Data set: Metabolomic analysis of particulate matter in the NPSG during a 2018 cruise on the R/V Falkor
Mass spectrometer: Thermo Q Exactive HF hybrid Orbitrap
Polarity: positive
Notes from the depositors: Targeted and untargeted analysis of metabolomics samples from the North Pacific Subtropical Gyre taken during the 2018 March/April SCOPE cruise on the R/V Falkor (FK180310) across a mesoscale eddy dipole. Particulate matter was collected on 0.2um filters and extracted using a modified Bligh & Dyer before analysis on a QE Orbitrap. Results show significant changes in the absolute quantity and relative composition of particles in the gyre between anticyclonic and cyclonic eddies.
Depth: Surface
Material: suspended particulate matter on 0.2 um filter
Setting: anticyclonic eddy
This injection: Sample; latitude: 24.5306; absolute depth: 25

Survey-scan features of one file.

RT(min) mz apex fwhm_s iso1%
0.04 61.029 1.3e6 7 -
0.09 86.061 6.5e5 5 -
0.09 68.050 3.3e5 3 -
0.11 84.056 5.9e6 3 -
0.11 99.056 8.1e5 3 -
0.13 74.097 8.7e7 4 4
0.13 111.092 2.5e7 4 -
0.13 72.081 7.1e6 6 -
0.13 113.108 5.9e6 4 -
0.13 115.123 5.4e6 3 -
0.13 139.123 5.2e6 4 -
0.13 102.128 5.2e6 4 -
0.13 88.076 2.7e6 6 4
0.13 114.092 2.1e6 4 -
0.13 100.113 1.6e6 4 -
0.13 96.081 1.6e6 4 -
0.13 87.092 1.3e6 4 -
0.13 125.108 1.1e6 3 -
0.13 98.097 9.0e5 4 -
0.13 141.139 8.5e5 3 -
0.13 73.077 7.9e5 4 -
0.13 97.076 7.7e5 4 -
0.13 116.107 6.6e5 200 -
0.13 144.138 6.5e5 4 -
0.13 70.066 5.1e5 30 -
0.13 109.076 4.9e5 4 -
0.13 143.082 3.8e5 3 -
0.13 85.077 3.5e5 3 -
0.13 155.118 3.4e5 4 -
0.13 137.107 3.0e5 5 -
0.14 338.342 1.6e6 5 24
0.14 89.108 1.2e6 6 -
0.14 306.191 8.0e5 139 -
0.14 364.233 6.4e5 359 -
0.14 320.207 6.0e5 388 -
0.14 119.086 5.8e5 4 -
0.14 112.076 5.6e5 473 -
0.14 290.196 4.6e5 126 16
0.14 263.082 4.2e5 3 -
0.16 296.046 9.2e6 78 4
0.16 80.050 1.4e6 16 6
0.16 269.035 1.1e6 92 -
0.16 341.103 1.0e6 33 7
0.16 276.181 4.9e5 124 -
0.16 294.191 4.3e5 119 -
0.24 94.066 3.6e5 25 -
0.33 346.222 3.5e5 363 -
0.57 318.191 5.0e5 444 18
0.58 272.970 3.0e5 116 -
1.06 376.233 3.3e5 425 16
1.64 228.196 4.0e5 19 16
1.77 172.133 8.4e5 21 10
1.77 109.102 7.0e5 109 10
1.77 432.280 6.4e5 6 18
1.80 388.254 9.9e5 6 18
1.80 155.107 3.4e5 471 -
1.82 226.180 1.1e6 6 15
1.82 244.191 8.0e5 6 16
1.83 344.228 1.5e6 7 16
1.89 300.202 1.5e6 6 14
1.89 283.175 7.9e5 6 13
1.89 304.175 3.5e5 434 -
1.92 212.164 3.0e5 8 -
1.94 256.175 7.3e5 6 -
1.96 239.149 1.9e6 5 10
1.99 100.076 1.1e6 499 -
1.99 137.096 4.9e5 480 -
2.00 115.076 5.4e5 481 -
2.00 262.165 4.0e5 443 -
2.02 226.144 4.3e5 7 -
2.03 195.123 2.2e6 5 8
2.03 186.113 4.6e5 20 -
2.03 212.149 3.3e5 5 -
2.03 141.091 3.2e5 477 -
2.05 138.091 7.8e6 134 8
2.05 97.065 1.1e6 484 -
2.05 95.086 7.4e5 472 9
2.05 183.102 6.6e5 471 10
2.05 198.149 4.4e5 5 -
2.05 165.091 3.3e5 442 -
2.05 292.175 3.3e5 443 -
2.06 181.026 9.6e5 7 -
2.06 227.128 6.4e5 26 13
2.06 118.065 6.2e5 485 -
2.06 245.138 6.0e5 5 -
2.06 239.139 4.6e5 10 -
2.06 308.207 3.4e5 57 -
2.06 285.131 3.3e5 5 -
2.06 198.053 3.1e5 8 -
2.08 202.180 7.5e5 27 10
2.08 124.076 5.4e5 159 -
2.14 152.071 2.3e6 19 8
2.15 151.096 1.8e6 21 7
2.15 168.123 7.0e5 20 -
2.24 124.041 9.8e5 80 6
2.24 206.139 3.9e5 20 -
2.24 181.031 3.7e5 29 -
2.29 130.086 4.5e5 446 -
2.33 182.118 1.6e6 30 11
2.35 200.128 3.7e5 42 -
2.41 260.113 3.0e5 24 -
2.49 123.055 4.5e5 22 -
2.88 170.118 8.3e5 48 11
2.88 188.128 5.7e5 44 10
2.94 136.062 1.7e6 18 6
2.96 252.109 4.2e6 16 10
2.96 353.936 1.4e6 148 -
2.96 87.092 5.0e5 4 -
2.96 153.091 3.9e5 480 -
3.00 144.982 4.1e6 172 4
3.00 233.915 6.6e5 19 -
3.00 235.913 5.5e5 19 -
3.11 121.040 1.3e6 20 7
3.14 139.050 8.9e5 21 -
3.20 171.084 2.8e6 16 -
3.20 153.074 2.1e6 16 -
3.21 124.039 4.6e5 18 -
3.26 150.112 1.3e6 22 7
3.26 214.064 5.0e5 24 -
3.50 268.104 6.0e6 19 -
3.50 139.075 5.5e5 489 -
3.55 273.089 6.8e6 20 11
3.55 269.107 6.3e5 19 -
3.56 141.047 7.2e5 17 -
3.61 123.081 2.3e6 484 -
3.61 121.101 5.2e5 481 -
3.62 75.056 3.8e5 18 -
3.62 248.149 2.9e5 471 -
3.73 179.107 3.2e5 481 -
3.74 111.081 9.0e5 488 -
3.79 433.094 3.2e5 16 -
3.80 137.059 5.9e5 16 -
3.82 138.056 3.7e7 15 5
3.82 136.062 4.1e6 16 5
3.82 353.936 1.3e6 217 -
3.82 388.036 8.0e5 15 -
3.82 139.053 4.8e5 15 -
3.83 355.934 6.1e5 219 -
3.83 96.045 5.1e5 15 -
3.83 233.915 5.0e5 91 -
3.83 235.913 4.5e5 159 -
4.00 123.100 5.5e5 550 -
4.03 99.044 4.1e5 486 -
4.06 181.102 4.9e5 18 -
4.29 166.086 4.4e5 25 -
4.30 120.081 3.0e5 22 -
4.39 154.053 4.2e5 14 -
4.50 174.022 3.6e5 15 -
4.80 137.046 3.6e6 19 6
4.82 112.051 2.1e6 17 5
4.83 159.028 3.2e5 20 -
4.94 150.077 4.4e5 17 -
4.97 144.102 3.2e6 20 -
5.02 206.139 5.1e5 25 -
5.08 132.102 6.3e6 21 -
5.14 133.105 4.5e5 19 -
5.20 76.076 6.3e7 21 4
5.20 151.144 2.7e6 14 -
5.20 401.125 2.1e6 15 8
5.20 157.097 7.4e5 23 9
5.20 326.056 5.2e5 22 -
5.20 384.109 3.0e5 23 -
5.26 162.112 6.9e5 27 -
5.31 130.159 8.2e5 21 8
5.35 127.073 3.5e6 17 3
5.40 117.049 9.7e6 16 2
5.40 112.051 1.2e6 17 5
5.40 184.064 9.2e5 15 -
5.41 233.089 3.4e5 10 -
5.43 211.133 4.4e5 480 -
5.47 90.092 6.7e5 17 -
5.52 182.015 1.5e6 20 11
5.56 181.011 4.6e7 21 -
5.56 179.005 1.7e6 20 -
5.56 180.008 8.7e5 21 -
5.56 334.186 5.2e5 471 -
5.58 204.123 7.0e5 27 10
5.59 122.097 6.1e6 550 -
5.59 278.160 3.6e5 466 -
5.64 60.045 1.5e6 535 -
5.64 92.037 6.4e5 415 -
5.69 141.066 7.9e5 19 -
5.69 133.099 4.1e5 19 -
5.69 378.212 3.2e5 426 -
5.70 336.202 6.2e5 427 -
5.70 152.057 3.8e5 21 -
5.70 322.186 3.6e5 426 -
5.72 119.083 4.2e5 21 -
5.73 83.061 3.1e6 548 5
5.73 123.103 3.0e5 20 -
5.75 118.086 1.2e8 20 6
5.75 124.100 3.2e7 20 -
5.75 123.097 8.3e5 19 -
5.76 288.180 3.2e5 414 -
5.81 290.160 3.5e5 470 -
5.92 153.077 9.3e5 25 -
6.22 160.097 1.8e6 21 8
6.30 138.055 1.7e7 21 8
6.49 175.108 5.2e5 26 -
6.49 186.113 3.5e5 30 -
6.51 312.040 1.1e6 324 -
6.51 171.102 3.3e5 490 -
6.53 109.065 5.1e5 483 -
6.59 170.118 8.4e5 25 -
6.59 139.050 6.9e5 39 -
6.59 185.092 6.1e5 18 -
6.66 209.084 4.9e5 19 -
6.68 152.057 6.9e6 15 6
6.68 155.054 6.8e6 15 4
6.68 162.112 5.3e6 18 8
6.68 168.066 7.2e5 177 -
6.68 174.039 5.4e5 15 -
6.68 177.036 5.2e5 15 -
6.78 146.118 4.5e5 18 -
6.80 148.097 2.8e6 20 7
6.84 104.071 1.3e6 82 5
6.86 236.149 2.3e6 21 10
6.87 180.102 1.1e6 19 9
6.90 165.058 2.0e6 17 -
6.90 173.092 5.4e5 17 -
6.92 121.032 8.6e6 15 4
6.92 147.047 1.4e6 15 -
6.95 166.086 3.8e5 26 -
6.96 72.081 3.2e5 24 -
6.98 160.097 3.5e6 18 7
6.99 180.044 4.9e5 114 -
7.04 139.018 2.3e6 137 -
7.04 126.137 6.8e5 17 -
7.04 197.008 3.6e5 61 -
7.04 80.132 3.1e5 17 -
7.07 62.061 4.6e6 455 -
7.08 122.081 1.6e6 13 5
7.10 181.031 9.4e5 89 -
7.13 169.086 8.4e5 480 -
7.21 171.113 1.0e6 484 -
7.28 155.081 1.0e7 15 7
7.39 243.958 3.2e5 37 -
7.45 116.071 3.0e6 17 -
7.46 283.906 4.0e5 28 -
7.46 70.066 3.9e5 19 -
7.48 123.115 3.1e6 16 5
7.48 227.980 2.3e6 34 11
7.48 225.982 2.1e6 34 13
7.48 122.108 7.2e5 16 -
7.48 184.956 4.5e5 34 10
7.48 158.118 3.9e5 19 -
7.48 241.960 3.3e5 36 -
7.48 77.110 3.2e5 16 -
7.66 152.071 1.7e6 318 -
7.66 166.046 4.9e5 99 -
7.68 143.048 3.4e5 108 -
7.69 164.067 1.1e7 136 3
7.69 165.067 1.2e6 129 -
7.71 144.102 2.1e6 16 7
7.74 123.040 1.4e7 125 4
7.74 141.051 2.2e6 119 13
7.74 82.014 5.1e5 114 -
7.75 124.041 1.7e6 129 -
7.75 97.992 1.0e6 125 -
7.75 106.087 5.9e5 16 -
7.77 94.546 3.0e5 14 -
7.83 143.082 1.8e6 16 7
7.83 292.014 3.1e5 373 -
7.86 61.040 6.3e5 179 -
7.87 250.988 8.7e6 388 2
7.87 265.003 8.2e5 490 -
7.87 268.014 6.5e5 375 -
7.87 166.086 4.8e5 21 -
7.92 94.546 3.0e5 10 -
7.93 132.102 2.1e7 19 6
8.02 160.097 1.0e6 25 8
8.02 239.957 3.2e5 45 -
8.07 94.546 3.1e5 23 -
8.16 136.047 3.4e5 22 -
8.24 135.047 4.8e7 22 6
8.24 162.112 2.8e6 31 9
8.25 146.118 1.5e6 26 -
8.25 179.074 1.2e6 25 10
8.25 193.089 1.1e6 8 11
8.28 129.066 1.7e6 17 6
8.28 755.020 3.8e5 43 -
8.30 757.017 4.9e5 43 -
8.37 94.546 3.1e5 15 -
8.42 759.014 4.4e5 43 -
8.49 88.113 3.2e5 21 -
8.60 94.547 3.0e5 18 -
8.63 236.149 1.7e6 13 9
8.69 94.546 3.0e5 15 -
8.72 212.095 2.0e6 186 -
8.72 101.108 3.6e5 11 -
8.90 165.132 5.1e5 17 11
8.94 148.106 2.4e6 17 10
9.01 74.097 2.1e7 7 5
9.03 176.128 6.5e5 17 10
9.10 116.118 5.4e5 9 -
9.20 269.125 3.0e5 7 -
9.21 104.107 3.5e7 5 5
9.21 336.053 1.6e6 60 -
9.21 252.144 1.1e6 8 12
9.21 550.063 8.6e5 44 -
9.21 442.059 7.1e5 57 -
9.21 181.038 5.8e5 56 -
9.21 495.063 4.6e5 48 -
9.21 658.066 4.6e5 49 14
9.21 389.056 4.0e5 61 -
9.21 186.160 3.7e5 6 -
9.23 391.053 9.8e5 56 -
9.24 101.108 4.9e5 6 -
9.26 121.068 1.5e6 5 -
9.26 875.072 4.8e5 28 70
9.26 662.061 3.6e5 52 -
9.27 713.066 1.6e7 57 16
9.27 711.069 1.3e7 56 17
9.27 717.061 6.9e6 57 9
9.27 709.073 6.5e6 57 14
9.27 338.050 3.4e6 61 -
9.27 340.047 2.7e6 61 -
9.27 446.054 2.3e6 55 17
9.27 553.059 2.0e6 39 -
9.27 444.057 2.0e6 55 24
9.27 552.060 2.0e6 46 -
9.27 554.057 1.7e6 43 -
9.27 177.043 1.7e6 61 -
9.27 179.040 1.7e6 60 -
9.27 499.057 1.6e6 49 -
9.27 551.062 1.6e6 39 -
9.27 707.076 1.5e6 56 -
9.27 716.062 1.4e6 45 -
9.27 497.060 1.3e6 51 -
9.27 501.054 1.2e6 49 -
9.27 342.044 1.1e6 62 -
9.27 555.056 1.0e6 42 -
9.27 393.050 9.6e5 56 -
9.27 285.047 9.4e5 56 -
9.27 721.055 9.2e5 57 -
9.27 103.087 8.6e5 5 -
9.27 607.060 7.0e5 39 51
9.27 556.054 6.5e5 46 -
9.27 605.063 6.4e5 43 -
9.27 503.051 6.3e5 45 -
9.27 287.044 6.0e5 57 -
9.27 450.048 5.5e5 57 -
9.27 873.075 5.2e5 33 -
9.27 339.048 5.0e5 47 -
9.27 874.073 5.0e5 37 -
9.27 127.087 4.9e5 5 -
9.27 872.076 4.8e5 32 -
9.27 395.047 4.7e5 58 -
9.27 164.128 3.8e5 4 -
9.27 130.098 3.8e5 6 -
9.27 73.077 3.6e5 5 -
9.27 603.066 3.1e5 29 -
9.29 115.087 9.6e5 5 -
9.29 95.044 6.0e5 49 -
9.29 283.050 5.8e5 57 -
9.29 114.559 4.8e5 83 -
9.29 419.552 4.2e5 39 -
9.29 417.555 3.4e5 37 -
9.30 154.980 1.3e6 70 -
9.30 172.991 5.1e5 71 -
9.30 94.546 5.1e5 75 -
9.30 117.114 4.7e5 4 -
9.30 153.090 3.7e5 5 -
9.30 181.986 3.5e5 68 -
9.32 60.064 1.3e6 6 -
9.32 606.062 5.0e5 39 -
9.32 164.960 4.7e5 71 -
9.32 60.058 4.2e5 6 -
9.32 103.051 3.1e5 30 -
9.32 111.039 3.1e5 19 -
9.38 418.553 4.5e5 44 -
9.38 156.978 3.2e5 65 -
9.38 365.550 3.2e5 37 -
9.46 252.144 4.0e5 11 -
9.49 245.113 3.9e5 21 11
9.52 152.983 1.5e6 72 -
9.52 179.074 1.4e6 19 -
9.53 194.010 4.6e6 78 -
9.53 196.007 3.7e6 75 -
9.53 198.004 9.1e5 68 -
9.53 170.994 6.9e5 69 -
9.53 209.987 6.0e5 72 -
9.58 166.957 5.9e5 67 -
9.58 195.010 5.4e5 75 -
9.58 183.983 3.7e5 69 -
9.58 170.010 3.1e5 69 -
9.59 200.007 9.4e5 70 8
9.59 207.983 7.2e5 70 -
9.59 205.986 6.1e5 72 -
9.59 291.926 5.2e5 19 -
9.64 289.929 9.8e5 21 -
9.64 287.932 6.5e5 22 25
9.64 211.984 4.2e5 68 -
9.65 198.010 2.8e6 64 -
9.65 115.958 4.0e5 56 -
9.65 293.931 3.4e5 18 15
9.65 168.961 3.2e5 43 -
9.65 258.110 3.1e5 14 -
9.67 156.984 1.9e6 58 4
9.67 176.092 4.0e5 12 -
